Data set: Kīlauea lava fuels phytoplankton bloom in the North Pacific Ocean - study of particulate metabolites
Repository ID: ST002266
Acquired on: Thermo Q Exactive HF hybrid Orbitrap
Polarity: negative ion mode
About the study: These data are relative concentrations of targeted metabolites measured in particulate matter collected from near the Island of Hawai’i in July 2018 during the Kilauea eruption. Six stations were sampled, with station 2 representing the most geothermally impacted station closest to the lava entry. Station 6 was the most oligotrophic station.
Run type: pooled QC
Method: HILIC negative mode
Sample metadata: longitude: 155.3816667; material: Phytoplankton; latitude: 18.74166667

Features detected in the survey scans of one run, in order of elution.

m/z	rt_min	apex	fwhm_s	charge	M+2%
178.0364	8.19	6.6e4	7	-	-
88.0029	8.19	6.0e4	4	-	-
172.9917	8.20	4.9e4	9	-	-
180.0522	8.22	2.9e5	10	-	-
242.0785	8.22	1.2e5	18	-	-
133.9842	8.22	1.1e5	31	-	-
242.1036	8.22	6.7e4	7	-	-
135.0290	8.22	5.7e4	5	-	-
134.9809	8.23	8.8e4	31	-	-
206.9522	8.23	8.7e4	20	-	-
173.0924	8.23	5.2e4	8	-	-
208.9343	8.25	2.3e5	41	-	-
129.0911	8.25	8.3e4	27	-	-
148.9611	8.26	1.9e5	32	-	-
118.9259	8.26	6.5e4	7	-	-
132.9834	8.28	3.3e5	26	-	-
83.0239	8.28	3.0e5	4	-	-
107.0352	8.28	2.3e5	5	-	-
63.9996	8.28	1.1e5	18	-	-
60.9788	8.28	9.1e4	15	-	-
192.9110	8.28	8.8e4	21	-	-
101.0233	8.29	1.6e5	19	-	-
328.9060	8.29	9.7e4	26	-	-
87.0076	8.29	6.7e4	7	-	-
428.8372	8.29	5.0e4	11	-	-
108.9954	8.31	8.8e4	10	-	-
156.9958	8.31	7.0e4	14	-	-
61.0171	8.34	2.3e5	3	-	-
61.0015	8.37	2.6e5	5	-	-
140.0708	8.37	1.0e5	102	-	-
211.2817	8.37	7.1e4	5	-	-
172.0236	8.37	6.3e4	7	-	-
135.0291	8.37	5.9e4	6	-	-
336.3275	8.38	5.9e4	10	-	-
133.0147	8.40	3.1e5	9	-	-
190.0215	8.40	1.1e5	12	-	-
233.1547	8.40	9.5e4	6	-	-
137.0267	8.40	6.0e4	13	-	-
151.0388	8.43	7.2e4	9	-	-
152.9703	8.43	5.5e4	8	-	-
159.0658	8.43	5.5e4	7	-	-
61.0367	8.45	8.3e4	7	-	-
83.0239	8.46	3.1e5	6	-	-
283.1303	8.46	8.3e4	5	-	-
106.9797	8.46	6.6e4	14	-	-
206.9522	8.46	6.3e4	5	-	-
214.0797	8.48	2.6e5	41	-	-
61.0359	8.49	1.3e5	16	-	-
199.1697	8.49	6.5e4	14	-	-
332.8597	8.51	2.7e5	15	-	-
61.0270	8.51	1.8e5	7	-	-
150.9373	8.51	6.3e4	8	-	-
330.8619	8.52	2.6e5	31	-	-
60.9738	8.52	1.3e5	59	-	-
60.9798	8.52	1.0e5	7	-	-
109.0049	8.52	6.6e4	22	-	-
258.7824	8.54	1.2e5	12	-	-
227.2014	8.54	8.4e4	17	-	-
138.0187	8.54	8.3e4	27	-	-
60.9571	8.55	1.3e5	6	-	-
256.8792	8.55	1.3e5	47	-	-
154.0867	8.55	5.0e4	9	-	-
139.0157	8.57	2.2e5	31	-	-
218.8959	8.57	1.1e5	5	-	-
260.7808	8.57	9.8e4	8	-	-
84.0079	8.57	9.4e4	13	-	-
60.8694	8.58	2.8e5	5	-	-
268.7399	8.60	1.1e5	17	-	-
128.0342	8.60	9.4e4	17	-	-
219.8977	8.61	1.5e5	34	-	-
227.7443	8.61	1.5e5	8	-	-
61.0037	8.63	1.0e5	17	-	-
60.9567	8.64	2.1e5	57	-	-
223.8937	8.64	1.2e5	34	-	-
61.0095	8.66	1.4e5	38	-	-
308.6766	8.67	9.8e4	17	-	-
117.0909	8.67	6.2e4	8	-	-
116.0706	8.69	8.7e4	8	-	-
98.0236	8.69	8.0e4	10	-	-
304.6806	8.71	2.8e5	39	-	-
307.6778	8.71	1.7e5	39	-	-
171.8471	8.72	3.0e5	50	-	-
290.0072	8.72	2.1e5	18	-	-
292.0050	8.72	2.0e5	25	-	-
255.8818	8.72	1.7e5	51	-	-
226.7607	8.74	2.2e5	25	-	-
227.7470	8.74	1.8e5	22	-	-
80.9022	8.74	1.1e5	9	-	-
176.8490	8.74	1.1e5	31	-	-
211.2815	8.74	6.3e4	9	-	-
151.0253	8.75	1.4e5	16	-	-
391.6671	8.75	8.8e4	11	-	-
318.7315	8.75	8.6e4	6	-	-
171.1383	8.75	7.9e4	6	-	-
124.1209	8.77	1.5e5	21	-	-
60.9742	8.77	1.1e5	45	-	-
60.8694	8.78	3.1e5	8	-	-
214.0803	8.78	2.6e5	57	-	-
253.8838	8.78	1.9e5	40	-	-
306.6784	8.78	1.9e5	36	-	-
202.8205	8.78	1.4e5	24	-	-
184.0068	8.78	1.1e5	16	-	-
374.8689	8.78	7.0e4	7	-	-
196.0645	8.78	6.2e4	6	-	-
61.0036	8.80	1.6e5	10	-	-
80.9022	8.80	1.2e5	8	-	-
276.7185	8.80	1.0e5	8	-	-
89.0233	8.80	9.8e4	10	-	-
198.8246	8.81	1.1e5	30	-	-
181.8416	8.83	2.1e5	25	-	-
366.6464	8.83	1.3e5	26	-	-
138.9064	8.83	1.1e5	35	-	-
364.6479	8.83	8.9e4	22	-	-
258.7827	8.83	6.4e4	7	-	-
280.7144	8.85	2.5e5	25	-	-
179.8437	8.85	2.0e5	37	-	-
450.5549	8.85	1.8e5	21	-	-
60.9792	8.85	1.1e5	32	-	-
258.8137	8.86	2.5e5	22	-	-
60.9475	8.86	2.2e5	23	-	-
61.0359	8.86	1.9e5	25	-	-
61.0271	8.86	1.8e5	17	-	-
256.0862	8.86	1.7e5	67	-	-
78.9307	8.86	1.1e5	26	-	-
136.9085	8.86	9.9e4	23	-	-
155.0012	8.88	3.3e5	9	-	-
322.7274	8.88	2.7e5	23	-	-
282.7122	8.88	1.1e5	17	-	-
446.5590	8.89	2.7e5	19	-	-
278.7165	8.89	2.5e5	26	-	-
384.6432	8.89	2.0e5	24	-	-
444.5610	8.89	1.2e5	18	-	-
109.0396	8.91	1.3e5	9	-	-
154.9466	8.91	6.0e4	7	-	-
61.0169	8.92	2.9e5	17	-	-
448.5571	8.92	2.7e5	19	-	-
320.7295	8.92	2.4e5	24	-	-
382.6454	8.92	1.3e5	22	-	-
81.1034	8.92	1.2e5	9	-	-
61.0367	8.92	1.0e5	10	-	-
199.1699	8.92	8.4e4	17	-	-
346.7088	8.94	1.1e5	11	-	-
376.8671	8.94	1.0e5	8	-	-
228.0700	8.94	9.2e4	11	-	-
323.7282	8.94	8.3e4	11	-	-
350.7042	8.94	6.9e4	7	-	-
348.7067	8.96	1.4e5	18	-	-
78.9047	8.96	1.0e5	15	-	-
80.7285	8.96	1.0e5	9	-	-
79.0986	8.96	9.9e4	11	-	-
386.6412	8.97	1.8e5	17	-	-
324.7253	8.97	1.6e5	21	-	-
260.8115	8.97	1.5e5	26	-	-
80.9023	8.97	1.3e5	8	-	-
102.0550	8.97	9.7e4	6	-	-
134.9809	8.97	6.8e4	6	-	-
200.8226	8.99	2.1e5	33	-	-
177.8689	8.99	1.3e5	22	-	-
276.7186	8.99	1.0e5	7	-	-
61.0272	9.02	1.8e5	17	-	-
256.8159	9.02	1.4e5	24	-	-
138.0188	9.03	7.8e4	28	-	-
60.9668	9.05	1.9e5	26	-	-
61.0041	9.06	1.1e5	24	-	-
78.9657	9.06	1.0e5	41	-	-
72.9920	9.06	9.7e4	6	-	-
89.0233	9.06	9.5e4	45	-	-
151.0253	9.06	8.9e4	12	-	-
221.8956	9.08	2.1e5	37	-	-
84.0080	9.08	7.7e4	6	-	-
114.0550	9.09	2.1e5	11	-	-
218.8960	9.09	1.0e5	17	-	-
266.7413	9.09	7.9e4	19	-	-
258.7825	9.11	1.1e5	12	-	-
60.9799	9.13	8.8e4	9	-	-
256.7846	9.13	6.8e4	10	-	-
287.0700	9.16	1.7e5	13	-	-
121.0990	9.16	9.9e4	16	-	-
227.2014	9.16	7.3e4	18	-	-
196.8974	9.16	6.5e4	5	-	-
227.7441	9.17	1.3e5	21	-	-
61.0094	9.17	1.2e5	13	-	-
129.0911	9.17	9.1e4	14	-	-
130.9827	9.17	8.3e4	8	-	-
282.0848	9.19	1.7e5	10	-	-
169.0976	9.19	8.7e4	32	-	-
260.7813	9.19	7.8e4	8	-	-
133.0172	9.19	5.7e4	11	-	-
140.9647	9.20	6.8e4	16	-	-
560.8763	9.22	1.3e5	15	-	-
268.7399	9.22	6.4e4	10	-	-
136.9570	9.23	6.2e4	6	-	-
134.9596	9.25	2.9e5	21	-	-
148.9610	9.25	2.1e5	20	-	-
190.9745	9.25	1.7e5	19	-	-
134.9809	9.25	1.2e5	29	-	-
256.2365	9.25	1.1e5	29	-	-
239.1401	9.25	9.3e4	35	-	-
165.0186	9.28	2.0e5	17	-	-
133.9842	9.28	1.4e5	22	-	-
